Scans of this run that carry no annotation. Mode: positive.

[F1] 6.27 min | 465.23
- dominant (50-100%): 465.23
- major (15-50%): 84.17 126.17 175.14 345.22
- minor (4-15%): 109.15 118.14 129.17 138.12 157.13 311.17
- trace (0-4%): 99.17 229.13 283.18

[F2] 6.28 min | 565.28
- dominant (50-100%): 565.28
- major (15-50%): 115.16 175.14 221.13 243.21 563.30
- minor (4-15%): 112.16 121.10 129.17 138.12 189.18 257.23 363.22 377.23

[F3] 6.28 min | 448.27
- dominant (50-100%): 127.10 448.27
- major (15-50%): 404.28
- minor (4-15%): 163.17 186.15
- trace (0-4%): 95.17 107.16 123.15 135.14 145.16 201.21

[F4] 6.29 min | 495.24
- dominant (50-100%): 189.18 495.24
- major (15-50%): 84.17 126.17 188.12 309.18
- minor (4-15%): 109.15 121.10 129.17 138.12 144.17 159.15 172.16 375.23

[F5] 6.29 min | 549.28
- dominant (50-100%): 549.28
- major (15-50%): 115.16 243.21
- minor (4-15%): 112.16 121.10 138.12 175.17 188.12 235.14 295.16 344.19 361.21 363.22 429.27

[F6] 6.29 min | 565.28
- dominant (50-100%): 565.28
- major (15-50%): 115.16 175.14 221.13 243.21 563.30
- minor (4-15%): 84.17 112.16 121.10 129.17 138.12 189.18 257.23 363.22

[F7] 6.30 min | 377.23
- dominant (50-100%): 377.23
- major (15-50%): 121.10 130.15 144.17 189.18 257.23
- minor (4-15%): 84.17 212.22
- trace (0-4%): 69.17 128.19

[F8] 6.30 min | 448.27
- dominant (50-100%): 127.10 404.28 448.27
- minor (4-15%): 186.15
- trace (0-4%): 93.15 100.10 135.18 145.16 163.17

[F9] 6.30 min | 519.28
- dominant (50-100%): 519.27
- major (15-50%): 112.16 115.16 175.14
- minor (4-15%): 70.17 95.14 157.13 271.18 314.18 399.26
- trace (0-4%): 235.14

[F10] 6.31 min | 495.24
- dominant (50-100%): 495.23
- major (15-50%): 126.17 189.18 309.17
- minor (4-15%): 84.17 109.15 121.10 129.17 138.11 144.17 159.14 172.15 188.11 375.22

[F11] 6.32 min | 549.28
- dominant (50-100%): 549.27
- major (15-50%): 115.16 243.21
- minor (4-15%): 70.16 112.16 121.10 175.16 188.11 235.14 295.16 344.18 361.20 363.21 429.26

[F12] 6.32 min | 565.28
- dominant (50-100%): 565.26
- major (15-50%): 115.16 175.13 221.12 243.21 257.22 563.28
- minor (4-15%): 112.16 121.10 129.17 138.11 189.18 295.16 363.21

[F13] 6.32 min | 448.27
- dominant (50-100%): 127.10 448.26
- major (15-50%): 404.27
- minor (4-15%): 163.16 186.15
- trace (0-4%): 100.10 107.16 119.15 135.18 145.16 201.20

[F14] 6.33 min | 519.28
- dominant (50-100%): 519.26
- major (15-50%): 112.16 115.16 175.13 314.17
- minor (4-15%): 70.16 118.13 121.09 138.11 157.13 158.11 235.13 271.17 331.20

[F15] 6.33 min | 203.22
- dominant (50-100%): 105.15 203.22
- major (15-50%): 91.14 119.15 133.16 145.16 147.17 161.18 201.20
- minor (4-15%): 107.16 159.17 175.19

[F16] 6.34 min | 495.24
- dominant (50-100%): 495.23
- major (15-50%): 126.17 189.18 309.17
- minor (4-15%): 84.17 109.15 121.10 129.17 138.11 144.17 159.14 172.15 188.11 375.22

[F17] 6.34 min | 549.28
- dominant (50-100%): 549.27
- major (15-50%): 115.16 243.21
- minor (4-15%): 70.16 112.16 121.10 138.11 175.16 188.11 235.14 295.16 344.18 363.21 429.26

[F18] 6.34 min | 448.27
- dominant (50-100%): 127.10 448.26
- major (15-50%): 404.27
- minor (4-15%): 186.15
- trace (0-4%): 81.16 93.15 100.10 119.15 123.18 135.18 145.16 159.17 163.16 201.20

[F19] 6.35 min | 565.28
- dominant (50-100%): 565.26
- major (15-50%): 115.16 175.13 221.12 243.21 563.28
- minor (4-15%): 112.16 121.10 129.17 138.11 189.18 257.22 363.21 377.22

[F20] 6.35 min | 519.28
- dominant (50-100%): 519.26
- major (15-50%): 112.16 115.16 175.13
- minor (4-15%): 70.16 138.11 157.13 158.11 235.14 271.18 314.17 331.20 399.25
- trace (0-4%): 95.14

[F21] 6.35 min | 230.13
- dominant (50-100%): 127.10 186.15
- major (15-50%): 230.13
- minor (4-15%): 68.15 143.08

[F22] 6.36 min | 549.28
- dominant (50-100%): 549.29
- major (15-50%): 115.16 175.17 188.12 243.21 363.22
- minor (4-15%): 70.17 112.16 121.10 235.14 295.16 344.19 361.21 429.27

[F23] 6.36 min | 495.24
- dominant (50-100%): 495.24
- major (15-50%): 126.17 189.18 309.18
- minor (4-15%): 84.17 109.15 121.10 129.17 138.12 144.17 159.15 172.16 188.12 375.23

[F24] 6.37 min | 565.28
- dominant (50-100%): 563.30 565.28
- major (15-50%): 115.16 175.14 189.18 221.13 243.21 257.23
- minor (4-15%): 112.16 121.10 129.17 138.12 363.22 377.23

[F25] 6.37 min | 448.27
- dominant (50-100%): 127.10 448.27
- major (15-50%): 404.28
- trace (0-4%): 93.16 107.16 147.18

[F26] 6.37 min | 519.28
- dominant (50-100%): 519.28
- major (15-50%): 112.16 115.16 175.14
- minor (4-15%): 70.17 118.14 138.12 157.13 158.12 235.14 271.18 314.18 331.21 399.26

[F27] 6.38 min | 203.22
- dominant (50-100%): 203.22
- major (15-50%): 91.14 105.15 119.16 133.17 147.18
- minor (4-15%): 95.17 107.16 121.17 159.17 161.19 201.21

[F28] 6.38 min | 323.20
- dominant (50-100%): 135.11 291.18
- major (15-50%): 95.17 117.14 273.18
- minor (4-15%): 91.14 105.15 121.13 131.15 147.14 173.18 247.20 275.19 323.21

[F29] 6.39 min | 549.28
- dominant (50-100%): 549.28
- major (15-50%): 115.16 243.21
- minor (4-15%): 70.17 112.16 121.10 138.12 175.17 188.12 235.14 295.16 344.19 363.22 429.27

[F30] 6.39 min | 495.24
- dominant (50-100%): 495.24
- major (15-50%): 84.17 126.17 189.18 309.18
- minor (4-15%): 109.15 121.10 129.17 138.12 144.17 159.15 172.16 188.12 375.23

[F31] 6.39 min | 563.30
- dominant (50-100%): 563.30
- major (15-50%): 129.17 189.18 257.23 309.18 377.23
- minor (4-15%): 84.17 115.16 126.17 138.12 188.12 221.13 375.23 443.29

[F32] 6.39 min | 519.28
- dominant (50-100%): 519.27
- major (15-50%): 112.16 115.16 175.14 314.18
- minor (4-15%): 70.17 118.14 121.10 138.12 157.13 158.12 235.14 271.18 331.21

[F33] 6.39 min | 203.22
- dominant (50-100%): 203.22
- major (15-50%): 91.14 105.15 119.16 133.17 147.18
- minor (4-15%): 81.16 95.17 107.16 121.17 131.15 145.16 159.17 161.19

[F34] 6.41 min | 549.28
- dominant (50-100%): 549.28
- major (15-50%): 115.16 243.21 363.22
- minor (4-15%): 70.17 112.16 121.10 138.12 175.17 188.12 235.14 295.16 344.19 429.27

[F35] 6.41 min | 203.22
- dominant (50-100%): 203.22
- major (15-50%): 105.15 119.16 133.17 147.18
- minor (4-15%): 81.16 91.14 95.17 107.16 109.18 121.17 131.15 145.16 161.19

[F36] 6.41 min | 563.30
- dominant (50-100%): 563.30
- major (15-50%): 129.17 189.18 257.23 309.18 377.23
- minor (4-15%): 84.17 109.15 126.17 138.12 159.15 188.12 375.23 443.28

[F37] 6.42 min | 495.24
- dominant (50-100%): 189.18 495.24
- major (15-50%): 84.17 126.17 309.18
- minor (4-15%): 109.15 129.17 138.12 188.12 375.23
- trace (0-4%): 86.19 130.15 229.13 291.17

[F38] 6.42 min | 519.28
- dominant (50-100%): 519.28
- major (15-50%): 112.16 115.16 175.14
- minor (4-15%): 70.17 121.10 138.12 157.13 158.12 235.14 271.18 314.18 331.21 399.26

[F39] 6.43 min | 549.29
- dominant (50-100%): 549.28
- major (15-50%): 115.16 243.21
- minor (4-15%): 70.17 112.16 121.10 175.17 188.12 235.14 295.16 344.19 361.21 363.22 429.27

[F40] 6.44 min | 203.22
- dominant (50-100%): 203.22
- major (15-50%): 91.14 95.17 105.15 119.16 133.17 147.18 161.19
- minor (4-15%): 81.16 109.18 121.17 131.15 145.16 175.20

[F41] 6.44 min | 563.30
- dominant (50-100%): 563.30
- major (15-50%): 129.17 189.18 257.23 377.23
- minor (4-15%): 84.17 109.15 126.17 138.12 159.15 188.12 309.18 375.23 443.29

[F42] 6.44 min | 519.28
- dominant (50-100%): 519.27
- major (15-50%): 112.16 115.16 175.14
- minor (4-15%): 70.17 118.14 121.10 138.12 157.13 158.11 235.14 314.18 331.21 399.26

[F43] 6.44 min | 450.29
- dominant (50-100%): 127.10 406.30 450.29
- major (15-50%): 147.18 186.15
- minor (4-15%): 81.16 95.17 105.15 119.16 133.17
- trace (0-4%): 165.18

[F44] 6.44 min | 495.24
- dominant (50-100%): 189.18 495.24
- major (15-50%): 84.17 126.17 309.18
- minor (4-15%): 129.17 138.12 172.16 291.17
- trace (0-4%): 99.17 229.13

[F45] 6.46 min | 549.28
- dominant (50-100%): 549.29
- major (15-50%): 115.16 243.21
- minor (4-15%): 70.17 112.16 121.10 175.17 188.12 235.14 295.16 344.19 361.21 363.22 429.27

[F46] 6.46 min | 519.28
- dominant (50-100%): 519.28
- major (15-50%): 112.16 115.16 175.14
- minor (4-15%): 70.17 118.14 121.10 138.12 157.13 158.12 235.14 314.18 331.21 399.26

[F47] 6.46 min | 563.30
- dominant (50-100%): 563.30
- major (15-50%): 129.17 189.18 257.23 309.18 377.23
- minor (4-15%): 84.17 109.15 121.10 126.17 138.12 188.12 375.23 443.29

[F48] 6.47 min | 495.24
- dominant (50-100%): 189.18 495.24
- major (15-50%): 84.17 126.17 309.18
- minor (4-15%): 138.12
- trace (0-4%): 229.13

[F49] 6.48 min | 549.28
- dominant (50-100%): 549.29
- major (15-50%): 115.16 175.17 188.12 243.21 363.22
- minor (4-15%): 70.17 112.16 121.10 138.12 235.14 295.16 344.19 429.27

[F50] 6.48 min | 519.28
- dominant (50-100%): 519.28
- major (15-50%): 112.16 115.16 175.14
- minor (4-15%): 70.17 118.14 121.10 138.12 157.13 158.12 271.18 314.18 331.21 399.26

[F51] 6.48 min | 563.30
- dominant (50-100%): 563.30
- major (15-50%): 129.17 189.18 257.23 377.23
- minor (4-15%): 84.17 109.15 121.10 126.17 138.12 188.12 309.18 375.23 443.29

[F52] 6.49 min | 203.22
- dominant (50-100%): 203.22
- major (15-50%): 105.15 119.16 133.17 147.18
- minor (4-15%): 81.16 91.14 107.16 121.17 161.19 175.20

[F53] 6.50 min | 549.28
- dominant (50-100%): 549.29
- major (15-50%): 115.16 175.17 188.12 243.21 363.22
- minor (4-15%): 70.17 112.16 121.10 235.14 295.16 344.19 361.21 429.27

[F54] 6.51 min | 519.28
- dominant (50-100%): 519.28
- major (15-50%): 112.16 115.16 175.14 314.18
- minor (4-15%): 70.17 118.14 121.10 138.12 157.13 158.12 271.18 331.21 399.26

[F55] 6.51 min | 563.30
- dominant (50-100%): 563.30
- major (15-50%): 129.17 189.18 257.23 309.18 377.23
- minor (4-15%): 84.17 121.10 126.17 138.12 159.15 188.12 375.23 443.29

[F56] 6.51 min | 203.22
- dominant (50-100%): 203.22
- major (15-50%): 95.17 105.15 119.16 133.17 147.18
- minor (4-15%): 81.16 91.14 109.18 121.17 131.15 145.16 159.17 161.19

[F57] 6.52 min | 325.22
- dominant (50-100%): 117.14 173.18
- major (15-50%): 91.14 95.17 119.16 121.14 131.15 147.14 191.19 201.21 229.19 247.20 275.19 307.21

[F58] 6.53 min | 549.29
- dominant (50-100%): 549.29
- major (15-50%): 115.16 243.21 363.22
- minor (4-15%): 70.17 112.16 121.10 175.17 188.12 235.14 295.16 344.19 361.21 429.27

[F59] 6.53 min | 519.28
- dominant (50-100%): 519.28
- major (15-50%): 115.16 175.14
- minor (4-15%): 70.17 112.16 118.14 121.10 138.12 157.13 158.12 271.18 314.18 331.21 399.26

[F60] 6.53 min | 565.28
- dominant (50-100%): 565.28
- major (15-50%): 115.16 221.13 563.30
- minor (4-15%): 112.16 121.10 138.12 175.14 189.18 243.21 257.23 295.16 360.18 363.22

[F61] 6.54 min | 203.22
- dominant (50-100%): 203.22
- major (15-50%): 105.15 109.18 119.16 133.17 147.18
- minor (4-15%): 91.14 95.17 121.17 145.16 161.19 175.20

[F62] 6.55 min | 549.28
- dominant (50-100%): 549.28
- major (15-50%): 115.16 243.21 363.22
- minor (4-15%): 70.17 112.16 121.10 175.17 188.12 235.14 295.16 344.19 361.21 429.27

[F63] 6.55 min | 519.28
- dominant (50-100%): 519.27
- major (15-50%): 112.16 115.16 175.14
- minor (4-15%): 70.17 118.14 121.10 138.12 157.13 158.12 271.18 314.18 331.21 399.26

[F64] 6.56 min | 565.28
- dominant (50-100%): 565.28
- major (15-50%): 115.16 221.13 563.30
- minor (4-15%): 112.16 121.10 138.12 175.14 189.18 243.21 257.23 295.16 363.22 503.28

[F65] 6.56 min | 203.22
- dominant (50-100%): 203.22
- major (15-50%): 95.17 105.15 109.18 119.16 133.17 147.18
- minor (4-15%): 91.14 117.14 121.17 145.16 159.17 161.19 175.20

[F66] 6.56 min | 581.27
- dominant (50-100%): 581.27
- major (15-50%): 115.16
- minor (4-15%): 70.17 112.16 121.10 138.12 175.17 235.14 237.12 243.21 295.16 363.22 376.17 461.26

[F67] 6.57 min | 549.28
- dominant (50-100%): 549.29
- major (15-50%): 115.16 243.21
- minor (4-15%): 70.17 112.16 121.10 138.12 175.17 188.12 235.14 295.16 344.19 363.22 429.27

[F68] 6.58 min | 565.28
- dominant (50-100%): 565.28
- major (15-50%): 112.16 115.16 159.15 503.28 563.30
- minor (4-15%): 121.10 138.12 221.13 235.14 243.21 298.19 363.22 383.27

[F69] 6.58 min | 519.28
- dominant (50-100%): 519.28
- major (15-50%): 115.16 175.14
- minor (4-15%): 70.17 112.16 118.14 121.10 138.12 157.13 158.12 235.14 314.18 331.21 399.26

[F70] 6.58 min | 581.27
- dominant (50-100%): 581.27
- major (15-50%): 115.16
- minor (4-15%): 70.17 112.16 121.10 138.12 175.17 235.14 243.22 295.16 363.22 376.18 393.20 579.29

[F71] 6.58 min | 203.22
- dominant (50-100%): 203.22
- major (15-50%): 105.15 119.16 133.17 147.18
- minor (4-15%): 91.14 109.18 121.17 131.15 145.16 159.17 161.19
- trace (0-4%): 67.16

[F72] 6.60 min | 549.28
- dominant (50-100%): 549.28
- major (15-50%): 115.16 243.21
- minor (4-15%): 70.17 112.16 121.10 175.17 188.12 235.14 295.16 344.19 361.21 363.22 429.27

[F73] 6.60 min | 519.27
- dominant (50-100%): 519.28
- major (15-50%): 115.16 175.14
- minor (4-15%): 70.17 112.16 118.14 121.10 138.12 157.13 158.12 271.18 314.18 331.21 399.26

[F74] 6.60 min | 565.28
- dominant (50-100%): 563.30 565.28
- major (15-50%): 112.16 115.16 121.10 138.12 159.15 503.28
- minor (4-15%): 189.18 235.14 243.21 257.23 298.19 383.27

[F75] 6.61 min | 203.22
- dominant (50-100%): 203.22
- major (15-50%): 95.17 105.15 109.18 119.16 133.17 147.18
- minor (4-15%): 81.16 91.14 121.17 131.15 145.16 161.19 201.21

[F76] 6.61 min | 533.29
- dominant (50-100%): 533.29
- major (15-50%): 84.17 118.14 126.17 129.17 138.12 175.14 311.17
- minor (4-15%): 86.19 109.15 157.13 210.12 345.22 413.28

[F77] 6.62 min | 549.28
- dominant (50-100%): 549.28
- major (15-50%): 115.16 243.21
- minor (4-15%): 70.17 112.16 121.10 175.17 188.12 235.14 295.16 344.19 361.21 363.22 429.27

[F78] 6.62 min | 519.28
- dominant (50-100%): 519.27
- major (15-50%): 112.16 115.16 175.14
- minor (4-15%): 70.17 118.14 121.10 138.12 157.13 158.12 314.18 331.21 399.26
- trace (0-4%): 271.18

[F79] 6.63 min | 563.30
- dominant (50-100%): 563.30
- major (15-50%): 129.17 189.18 257.23 309.18 377.23
- minor (4-15%): 84.17 121.10 126.17 138.12 188.12 243.21 443.28 503.28

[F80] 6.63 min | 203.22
- dominant (50-100%): 203.22
- major (15-50%): 91.14 95.17 105.15 119.16 133.17 147.18
- minor (4-15%): 81.16 107.16 109.18 117.14 121.17 145.16 161.19

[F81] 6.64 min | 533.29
- dominant (50-100%): 533.29
- major (15-50%): 84.17 118.14 126.17 129.17 175.14 311.17
- minor (4-15%): 109.15 157.13 210.12 345.22 413.28
- trace (0-4%): 268.17

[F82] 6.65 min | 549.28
- dominant (50-100%): 549.29
- major (15-50%): 115.16 188.12 243.21 363.22
- minor (4-15%): 70.17 112.16 121.10 175.17 235.14 295.16 344.19 361.21 429.27

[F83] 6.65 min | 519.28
- dominant (50-100%): 519.28
- major (15-50%): 115.16 175.14
- minor (4-15%): 70.17 112.16 118.14 121.10 138.12 157.13 158.12 314.18 331.21 399.26
- trace (0-4%): 271.18

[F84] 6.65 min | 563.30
- dominant (50-100%): 563.30
- major (15-50%): 129.17 189.18 257.23 377.23
- minor (4-15%): 84.17 115.16 126.17 138.12 188.12 243.22 309.18 375.23 443.28

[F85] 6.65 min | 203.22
- dominant (50-100%): 203.22
- major (15-50%): 95.17 105.15 119.16 133.17 147.18
- minor (4-15%): 91.14 107.16 109.18 121.17 145.16 161.19 175.20
- trace (0-4%): 159.17

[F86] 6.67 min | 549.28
- dominant (50-100%): 549.29
- major (15-50%): 115.16 243.21
- minor (4-15%): 70.17 112.16 121.10 138.12 175.17 188.12 235.14 295.16 344.19 363.22 429.27

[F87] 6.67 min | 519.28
- dominant (50-100%): 519.28
- major (15-50%): 115.16 175.14
- minor (4-15%): 70.17 112.16 118.14 121.10 138.12 157.13 158.12 314.18 331.21 399.26
- trace (0-4%): 271.18

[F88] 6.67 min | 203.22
- dominant (50-100%): 203.22
- major (15-50%): 95.17 105.15 119.16 133.17 147.18
- minor (4-15%): 81.16 91.14 107.16 109.18 121.17 131.15 145.16 161.19

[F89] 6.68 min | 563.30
- dominant (50-100%): 563.30
- major (15-50%): 129.17 189.18 257.23 377.23
- minor (4-15%): 84.17 115.16 121.10 126.17 138.12 188.12 309.18 375.23 443.29

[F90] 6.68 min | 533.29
- dominant (50-100%): 533.29
- major (15-50%): 84.17 126.17 129.17 175.14
- minor (4-15%): 109.15 118.14 157.13 246.16 285.20 311.17 345.22 413.28
- trace (0-4%): 274.15

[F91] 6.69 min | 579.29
- dominant (50-100%): 517.30 579.29
- major (15-50%): 84.17 126.17 129.17 138.12 159.15 397.28
- minor (4-15%): 109.15 221.13 246.16 257.23 274.15 329.23

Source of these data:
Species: Streptomyces sp.
Material: culture supernatant and cell pellet extract
Strain: SCSIO 001680 (strain 63)
Time: 6 days
Method: positive mode LC-MS/MS
Medium: R5A
Project: Streptomyces sp. SCSIO 001680 associated with nudibranch
Keywords: streptomyces metablom
